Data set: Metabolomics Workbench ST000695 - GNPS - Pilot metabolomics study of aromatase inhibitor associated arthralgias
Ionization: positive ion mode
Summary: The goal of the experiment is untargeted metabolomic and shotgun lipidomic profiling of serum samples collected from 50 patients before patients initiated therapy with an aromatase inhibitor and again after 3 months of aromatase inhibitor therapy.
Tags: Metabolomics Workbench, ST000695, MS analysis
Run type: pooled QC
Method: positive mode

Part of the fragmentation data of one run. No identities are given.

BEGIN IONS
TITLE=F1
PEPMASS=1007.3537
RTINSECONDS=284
479.083 3
895.232 39
951.293 22
1007.358 100
END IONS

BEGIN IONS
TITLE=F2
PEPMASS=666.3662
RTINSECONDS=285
223.051 1
271.207 1
279.114 2
335.177 2
433.153 2
453.121 3
509.184 11
565.246 8
621.310 100
666.367 81
END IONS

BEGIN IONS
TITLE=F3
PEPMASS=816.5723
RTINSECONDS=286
116.968 6
184.073 5
195.036 100
196.040 17
621.298 1
643.292 1
739.249 3
816.574 43
END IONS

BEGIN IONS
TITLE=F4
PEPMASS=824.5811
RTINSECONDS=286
184.073 23
621.308 3
704.301 5
722.306 2
764.354 1
806.563 100
824.571 82
END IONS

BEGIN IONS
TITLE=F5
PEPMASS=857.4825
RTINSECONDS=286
116.969 2
195.036 18
219.175 2
237.083 100
275.090 2
361.098 1
622.310 3
624.313 2
643.297 3
681.190 2
737.247 15
781.568 2
797.432 21
799.568 1
840.579 1
857.484 17
END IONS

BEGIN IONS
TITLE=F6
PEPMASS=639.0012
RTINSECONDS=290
215.144 3
216.146 1
223.052 8
224.055 3
271.206 6
272.210 5
279.115 9
280.118 5
335.178 10
336.181 8
397.061 3
398.064 2
433.153 1
453.123 12
454.127 10
509.184 32
510.188 29
565.248 19
566.250 35
620.317 2
621.308 36
622.311 100
END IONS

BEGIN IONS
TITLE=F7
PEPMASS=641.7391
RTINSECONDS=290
223.051 1
224.055 1
272.209 1
279.116 1
280.118 1
281.121 1
336.179 1
337.186 2
454.125 2
455.130 3
456.132 3
510.187 3
511.191 10
512.194 13
567.254 5
568.257 14
622.319 1
623.317 2
624.320 100
625.326 1
END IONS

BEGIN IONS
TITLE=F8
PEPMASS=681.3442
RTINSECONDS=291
59.063 4
223.051 2
271.205 2
279.114 3
335.177 4
453.122 4
509.184 23
565.245 18
621.309 100
622.316 3
652.271 2
660.783 3
661.285 1
END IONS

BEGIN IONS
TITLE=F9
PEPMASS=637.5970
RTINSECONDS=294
215.143 2
223.052 5
271.205 4
279.114 6
335.177 6
397.059 2
433.151 1
453.122 10
509.184 37
565.245 22
620.294 2
621.308 100
END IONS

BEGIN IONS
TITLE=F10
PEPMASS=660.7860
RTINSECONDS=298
177.114 5
184.072 12
195.034 6
509.169 6
509.201 6
565.263 23
600.439 15
601.076 6
621.287 15
621.313 48
622.314 8
624.233 6
625.454 4
625.488 7
627.153 8
627.183 4
638.325 4
643.388 9
643.429 24
643.528 4
652.272 56
660.789 100
END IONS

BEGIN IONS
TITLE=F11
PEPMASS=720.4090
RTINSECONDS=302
83.090 1
100.112 10
184.074 5
185.078 1
433.155 1
466.327 1
466.355 2
621.306 5
702.571 1
703.464 1
703.485 1
718.252 1
720.415 100
END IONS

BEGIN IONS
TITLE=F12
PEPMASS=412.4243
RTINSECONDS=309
59.063 100
87.046 9
100.113 8
117.090 7
175.133 8
195.037 4
203.127 7
217.018 7
232.984 8
233.177 5
261.166 9
293.004 9
310.976 6
311.016 5
352.043 7
354.371 4
367.273 4
367.383 5
395.263 47
395.357 5
395.384 14
412.425 96
END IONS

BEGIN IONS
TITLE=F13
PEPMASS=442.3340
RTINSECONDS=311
59.052 11
59.064 2
115.075 3
117.093 15
165.096 3
175.132 14
203.066 1
233.176 7
251.178 1
291.220 7
327.287 2
367.269 2
369.244 1
382.205 4
384.314 7
389.346 1
407.236 8
407.303 3
407.347 4
425.314 100
425.357 2
442.336 92
END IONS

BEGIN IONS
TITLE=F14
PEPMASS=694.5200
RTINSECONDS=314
86.098 1
184.070 1
253.255 1
325.310 1
346.010 2
407.276 3
458.404 4
458.426 3
474.444 1
474.474 4
475.458 2
492.475 6
579.498 3
579.532 62
579.580 1
664.984 7
675.536 2
694.517 100
END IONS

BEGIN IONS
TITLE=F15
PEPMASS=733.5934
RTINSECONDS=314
184.073 38
675.544 100
733.590 13
END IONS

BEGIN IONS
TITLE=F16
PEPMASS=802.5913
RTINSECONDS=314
184.073 19
608.461 1
784.582 100
802.590 70
END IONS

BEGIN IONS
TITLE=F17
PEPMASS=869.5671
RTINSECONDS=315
184.073 17
657.532 1
675.541 100
697.517 2
869.570 22
END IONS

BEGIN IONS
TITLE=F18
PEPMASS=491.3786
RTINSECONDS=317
59.063 100
71.086 2
100.111 7
101.108 1
195.035 29
251.194 2
291.130 4
324.297 4
329.264 9
379.161 2
435.229 16
459.388 5
474.141 3
474.384 11
474.459 5
END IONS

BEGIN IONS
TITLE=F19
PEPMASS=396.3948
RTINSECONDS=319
55.058 3
59.063 100
71.086 3
87.046 4
101.060 22
113.133 7
149.024 57
187.096 3
217.143 3
249.074 8
261.152 11
308.997 3
325.212 5
336.062 3
351.240 9
361.193 10
361.278 3
379.212 47
379.253 4
379.302 11
379.371 4
396.399 39
END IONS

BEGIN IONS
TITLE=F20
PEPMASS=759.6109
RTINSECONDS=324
184.074 20
701.559 100
759.612 12
END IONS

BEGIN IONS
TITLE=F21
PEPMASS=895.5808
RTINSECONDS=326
184.073 18
701.556 100
723.537 1
895.584 19
END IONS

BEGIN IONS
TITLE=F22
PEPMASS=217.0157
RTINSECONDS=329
55.056 3
67.055 2
69.036 1
83.051 4
98.978 6
99.044 2
111.044 9
115.964 4
129.054 1
130.908 2
133.979 4
139.968 2
155.069 21
157.021 5
157.971 6
158.016 2
173.080 22
175.984 9
196.963 1
199.098 6
200.141 1
217.019 100
END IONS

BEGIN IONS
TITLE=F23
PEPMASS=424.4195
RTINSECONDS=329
59.063 100
71.089 1
101.059 7
115.082 3
133.084 13
149.024 2
162.946 3
177.114 3
230.257 2
239.151 32
355.240 5
355.751 5
364.261 27
364.753 11
407.210 3
407.230 3
407.259 2
407.274 6
407.314 7
407.338 15
424.423 76
END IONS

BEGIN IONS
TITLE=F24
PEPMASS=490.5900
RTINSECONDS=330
59.063 77
60.063 13
100.113 8
165.092 49
168.071 7
429.389 8
431.352 6
432.354 8
432.368 3
432.383 8
490.597 100
END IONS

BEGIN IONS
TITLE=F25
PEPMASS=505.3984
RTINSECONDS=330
59.063 46
195.035 1
408.384 2
444.980 4
444.999 3
445.364 3
445.377 3
470.350 1
470.373 14
470.395 1
505.399 100
END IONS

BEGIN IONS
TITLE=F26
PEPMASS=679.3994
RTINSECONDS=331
59.063 94
184.074 100
185.076 33
621.351 59
END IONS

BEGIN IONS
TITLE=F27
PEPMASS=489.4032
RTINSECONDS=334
59.063 8
195.041 8
196.031 3
237.087 4
327.247 3
328.254 11
360.203 1
431.353 9
489.403 100
END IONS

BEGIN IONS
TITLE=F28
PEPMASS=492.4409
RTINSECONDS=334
57.073 2
71.086 3
85.099 2
141.164 4
149.025 2
163.110 3
165.091 9
195.039 6
233.150 2
251.046 16
257.187 4
289.186 6
307.114 15
307.192 5
363.172 56
419.232 28
429.372 89
447.340 26
447.374 3
457.329 7
475.295 48
492.441 100
END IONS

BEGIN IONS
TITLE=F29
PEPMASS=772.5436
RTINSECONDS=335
184.074 14
528.469 1
529.470 2
652.447 1
653.461 2
653.507 1
712.541 13
770.077 1
772.546 100
END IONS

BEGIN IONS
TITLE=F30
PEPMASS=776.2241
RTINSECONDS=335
184.074 39
185.077 7
186.078 4
223.061 6
266.998 5
281.052 12
297.082 5
299.057 3
313.149 3
341.019 15
355.072 34
359.034 3
371.103 36
429.089 20
445.117 19
503.110 14
571.451 3
593.453 26
717.443 14
717.467 3
741.189 10
776.231 100
END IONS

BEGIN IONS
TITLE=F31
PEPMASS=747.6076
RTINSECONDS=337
125.001 1
184.074 56
671.568 1
689.558 83
729.592 5
747.599 100
END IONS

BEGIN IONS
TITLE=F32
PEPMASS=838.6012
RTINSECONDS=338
184.073 14
561.527 2
626.997 2
779.549 1
780.553 100
820.604 1
820.632 2
838.607 34
END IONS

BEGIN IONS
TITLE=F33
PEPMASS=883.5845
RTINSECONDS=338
184.073 22
689.558 100
711.539 2
723.546 3
823.491 1
823.530 1
825.581 3
866.419 2
883.584 31
END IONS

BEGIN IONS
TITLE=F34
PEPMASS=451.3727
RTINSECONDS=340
59.064 19
151.076 12
165.090 12
177.092 10
179.108 6
191.105 6
195.037 6
205.121 5
265.175 5
279.195 7
293.214 7
307.223 8
321.243 7
335.257 5
373.311 12
391.316 16
392.369 7
409.332 26
433.197 5
434.212 8
434.339 4
451.378 100
END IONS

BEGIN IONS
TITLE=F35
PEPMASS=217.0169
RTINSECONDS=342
55.058 5
83.052 10
98.976 14
111.045 13
113.059 3
115.965 4
115.973 2
133.974 11
144.961 1
155.073 24
157.019 6
157.970 9
158.021 2
173.078 23
173.107 4
175.985 12
199.094 5
217.017 100
END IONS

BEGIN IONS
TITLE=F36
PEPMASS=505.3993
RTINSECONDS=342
59.063 100
444.993 28
END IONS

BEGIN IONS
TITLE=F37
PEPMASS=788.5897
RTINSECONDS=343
184.073 14
594.484 2
730.537 100
788.587 19
END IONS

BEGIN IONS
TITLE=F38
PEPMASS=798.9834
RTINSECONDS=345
184.076 100
217.023 12
613.519 27
END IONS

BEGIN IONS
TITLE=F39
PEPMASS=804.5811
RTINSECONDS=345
184.074 56
219.175 92
220.178 100
221.181 39
222.185 7
731.473 4
787.528 33
END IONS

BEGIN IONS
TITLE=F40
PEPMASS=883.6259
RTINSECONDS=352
100.113 6
184.073 3
304.020 2
603.524 1
604.537 10
605.541 9
606.542 15
666.485 1
689.557 6
720.423 3
725.550 3
725.589 1
764.463 2
781.564 2
801.564 1
823.523 18
825.536 1
825.605 1
866.536 1
866.575 3
866.614 1
883.624 100
END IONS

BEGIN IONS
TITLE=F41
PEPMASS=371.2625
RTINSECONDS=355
59.062 1
86.095 2
116.968 2
129.060 3
162.937 6
162.947 21
180.954 4
191.193 3
195.037 8
222.026 5
240.030 1
264.264 5
268.260 9
362.262 38
362.759 12
371.265 100
END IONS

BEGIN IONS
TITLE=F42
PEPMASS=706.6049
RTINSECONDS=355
125.001 2
184.074 100
185.077 43
186.078 32
187.081 4
688.573 5
704.319 3
END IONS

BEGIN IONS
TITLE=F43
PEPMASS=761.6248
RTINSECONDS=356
184.074 24
703.573 100
761.625 12
END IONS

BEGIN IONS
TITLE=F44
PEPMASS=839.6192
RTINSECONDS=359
184.073 10
185.077 1
780.551 7
781.555 100
END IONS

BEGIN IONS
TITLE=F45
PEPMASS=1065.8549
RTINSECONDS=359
184.074 14
542.489 3
666.485 10
667.477 2
703.573 100
704.575 26
723.250 2
725.554 62
726.548 5
757.545 3
778.553 1
781.562 3
782.561 6
782.588 4
783.556 3
804.551 1
806.557 1
807.585 2
886.644 4
1065.842 37
END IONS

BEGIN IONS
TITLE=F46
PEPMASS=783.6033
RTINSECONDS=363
86.098 2
125.000 4
184.073 100
185.076 37
521.343 2
781.053 12
END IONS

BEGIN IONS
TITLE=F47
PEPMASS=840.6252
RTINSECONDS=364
184.073 11
782.567 100
840.618 20
END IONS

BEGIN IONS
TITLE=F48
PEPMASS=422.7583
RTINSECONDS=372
71.080 2
86.096 3
119.019 4
125.000 3
151.011 1
163.012 2
191.028 2
231.057 3
259.108 3
295.158 1
295.194 6
367.195 100
368.192 1
368.208 7
419.250 8
419.266 1
END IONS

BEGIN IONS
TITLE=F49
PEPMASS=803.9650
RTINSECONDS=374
184.073 52
185.076 5
621.481 3
745.477 2
745.566 1
782.566 90
783.571 100
784.572 27
END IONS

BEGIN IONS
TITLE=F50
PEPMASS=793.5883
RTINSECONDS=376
124.997 1
184.073 38
185.076 4
186.078 1
478.327 1
526.331 2
599.497 2
621.482 11
624.500 1
745.473 11
758.573 4
759.567 3
760.576 2
761.578 1
780.544 3
782.562 79
783.566 18
784.574 21
785.576 21
786.580 10
787.580 2
793.585 100
END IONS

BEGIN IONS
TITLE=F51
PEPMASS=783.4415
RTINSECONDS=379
86.098 3
125.000 7
184.073 100
185.076 39
496.339 2
497.340 3
527.330 1
781.055 13
END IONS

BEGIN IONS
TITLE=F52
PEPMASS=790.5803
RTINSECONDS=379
184.073 33
478.328 1
502.322 1
526.332 1
649.516 2
732.543 1
758.564 12
759.571 1
782.563 83
783.558 2
783.587 1
790.570 100
END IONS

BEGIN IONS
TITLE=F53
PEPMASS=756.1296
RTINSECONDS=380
184.073 100
185.078 11
END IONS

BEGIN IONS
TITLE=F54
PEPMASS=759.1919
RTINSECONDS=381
86.098 4
125.000 9
166.063 1
184.073 100
184.849 1
184.961 3
185.076 21
496.338 3
497.342 2
756.127 3
757.136 7
END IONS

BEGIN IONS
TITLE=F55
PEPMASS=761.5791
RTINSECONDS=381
125.000 1
184.074 29
185.077 13
186.078 9
187.080 1
759.136 1
761.575 100
END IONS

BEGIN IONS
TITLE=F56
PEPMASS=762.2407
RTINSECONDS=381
125.000 3
184.073 100
185.077 41
186.078 38
187.080 7
END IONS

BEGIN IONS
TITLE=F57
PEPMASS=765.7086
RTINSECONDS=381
184.074 3
579.532 51
580.537 82
623.502 6
624.506 100
748.549 5
END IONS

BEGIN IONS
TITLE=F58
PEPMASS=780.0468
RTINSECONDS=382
184.073 49
185.076 6
186.078 1
575.505 1
597.480 4
721.475 6
758.566 71
759.570 100
760.573 44
761.576 1
END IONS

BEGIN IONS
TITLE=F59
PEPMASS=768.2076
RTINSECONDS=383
184.074 13
185.076 2
327.289 1
579.533 100
751.547 5
758.568 27
759.571 44
760.574 26
761.578 2
END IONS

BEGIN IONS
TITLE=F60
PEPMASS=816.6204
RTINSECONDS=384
184.074 14
758.568 100
808.584 6
816.619 16
END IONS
